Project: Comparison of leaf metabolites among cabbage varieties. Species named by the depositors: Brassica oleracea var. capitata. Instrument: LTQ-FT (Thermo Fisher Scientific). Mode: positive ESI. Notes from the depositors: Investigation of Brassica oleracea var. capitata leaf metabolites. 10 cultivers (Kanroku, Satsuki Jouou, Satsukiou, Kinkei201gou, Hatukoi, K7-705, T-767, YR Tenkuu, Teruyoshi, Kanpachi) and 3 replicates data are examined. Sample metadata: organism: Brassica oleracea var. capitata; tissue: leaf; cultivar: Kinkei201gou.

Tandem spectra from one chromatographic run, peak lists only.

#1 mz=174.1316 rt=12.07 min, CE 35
[156.0232,100]
[157.1409,60]
[132.1011,51]
[146.1004,16]
[118.0478,12]
[150.9300,7]
[133.1532,7]
[145.0527,6]
[159.1793,5]
[106.0467,4]

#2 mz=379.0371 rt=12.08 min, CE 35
[310.9483,100]
[309.9785,31]

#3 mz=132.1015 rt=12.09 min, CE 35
[86.1451,100]

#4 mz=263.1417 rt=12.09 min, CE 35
[132.1220,100]
[86.2416,9]

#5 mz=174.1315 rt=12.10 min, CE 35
[156.1502,100]
[114.0981,78]
[157.1588,64]
[159.0397,17]
[146.1179,15]
[133.1315,12]
[153.9072,7]
[118.0924,6]
[146.9592,5]
[106.0612,3]
[84.0357,3]

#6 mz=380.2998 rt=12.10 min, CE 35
[311.9368,100]
[249.1063,15]

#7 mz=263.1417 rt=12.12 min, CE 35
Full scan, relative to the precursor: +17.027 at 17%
[132.1683,100]
[86.1717,8]

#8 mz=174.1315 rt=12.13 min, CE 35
[156.0839,100]
[157.0654,63]
[128.0294,32]
[146.1241,26]
[153.0924,8]
[141.9814,8]
[143.8986,6]
[123.9912,4]
[133.1313,3]
[129.0775,2]

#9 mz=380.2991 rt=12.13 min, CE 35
[311.9598,100]
[249.0210,15]

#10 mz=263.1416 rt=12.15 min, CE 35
[132.1010,100]
[86.1455,9]

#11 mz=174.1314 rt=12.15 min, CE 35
[156.0900,100]
[157.1758,43]
[132.1549,15]
[146.0869,15]
[159.1030,13]
[142.1334,7]
[130.0875,5]
[165.1437,4]
[102.1091,3]
[144.0717,3]

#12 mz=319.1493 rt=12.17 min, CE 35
[132.1106,100]
[188.0808,5]

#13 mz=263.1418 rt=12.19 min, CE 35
[132.1355,100]
[86.1426,9]

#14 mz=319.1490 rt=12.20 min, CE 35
[132.1543,100]
[188.0891,4]

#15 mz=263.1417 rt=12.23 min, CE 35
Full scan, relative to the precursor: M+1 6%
[244.9540,100]
[221.9767,52]
[227.2009,30]
[246.1929,14]
[217.0689,13]
[206.2019,10]
[198.7790,7]
[166.0451,7]
[145.0812,6]
[203.1989,5]
[216.2214,4]
[234.9606,4]
[194.1877,3]
[228.0605,3]
[163.1864,3]
[253.9661,3]
[247.2048,2]

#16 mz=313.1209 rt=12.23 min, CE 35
[182.1738,100]
[165.1427,2]

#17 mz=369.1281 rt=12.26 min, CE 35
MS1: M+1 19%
[182.0608,100]
[165.0431,14]
[136.1308,5]

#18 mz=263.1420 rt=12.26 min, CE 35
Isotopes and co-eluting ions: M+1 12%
[132.1363,100]
[86.2317,9]

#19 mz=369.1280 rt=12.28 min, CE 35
[182.1835,100]
[326.9289,11]
[165.1024,10]
[360.2588,4]
[351.1090,4]
[323.0393,4]
[207.1584,3]
[328.2025,3]
[278.7243,2]
[309.0242,2]
[284.8704,2]
[325.2491,2]

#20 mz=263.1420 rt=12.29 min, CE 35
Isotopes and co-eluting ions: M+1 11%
[132.1147,100]
[245.0224,2]

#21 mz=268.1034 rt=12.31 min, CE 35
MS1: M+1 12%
[136.1140,100]

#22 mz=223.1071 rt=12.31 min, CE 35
[206.9967,100]
[177.1173,31]
[195.0635,26]
[205.0270,8]
[182.0744,5]
[197.0532,4]
[187.1121,4]
[159.0997,3]
[149.0942,3]
[207.8712,3]
[209.0305,2]
[161.0167,2]

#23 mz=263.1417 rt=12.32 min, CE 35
[132.1706,100]
[217.0735,10]
[245.0153,8]

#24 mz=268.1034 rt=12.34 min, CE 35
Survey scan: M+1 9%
[136.0636,100]

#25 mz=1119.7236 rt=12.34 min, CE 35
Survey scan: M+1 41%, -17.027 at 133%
[1012.3059,100]
[1091.6201,54]
[967.9478,41]

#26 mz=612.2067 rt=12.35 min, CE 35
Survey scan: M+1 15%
[450.1907,100]
[399.2498,89]
[449.2216,63]
[398.2194,63]
[579.2266,40]
[397.1787,35]
[448.2462,19]
[451.2960,15]
[438.1230,14]
[400.2842,10]
[368.2366,9]
[195.0914,9]
[367.2184,9]
[580.3437,8]
[196.1934,8]
[366.3016,8]
[437.1479,8]
[370.3402,7]
[369.3292,6]
[236.1462,6]
[594.2134,6]
[237.2516,6]

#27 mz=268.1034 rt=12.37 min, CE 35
[136.0820,100]

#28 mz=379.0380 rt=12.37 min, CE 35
[310.9521,100]
[309.9813,31]

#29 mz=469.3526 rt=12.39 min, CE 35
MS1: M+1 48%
[338.2314,100]
[460.8192,67]
[423.2070,64]
[235.1379,50]
[449.4226,48]
[350.8986,46]
[357.0253,38]
[289.7690,36]
[451.1501,36]
[412.4361,34]
[237.1718,27]
[361.0621,20]
[227.0628,19]
[262.0686,18]
[425.1559,17]
[278.1398,16]
[282.1048,15]
[348.3743,14]
[452.1464,13]
[376.7598,12]
[439.0329,12]
[422.4900,11]

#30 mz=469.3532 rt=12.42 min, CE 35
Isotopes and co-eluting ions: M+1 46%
[338.2159,100]
[308.0020,64]
[422.9136,61]
[396.1721,60]
[460.7383,60]
[433.0773,58]
[340.1391,30]
[213.0348,29]
[368.9020,28]
[451.1371,28]
[441.4051,26]
[451.8040,25]
[333.3854,24]
[371.2018,23]
[423.5210,19]
[381.9757,19]
[231.1093,19]
[453.0021,18]
[336.1012,18]
[169.8490,15]
[241.1561,14]
[389.0190,14]
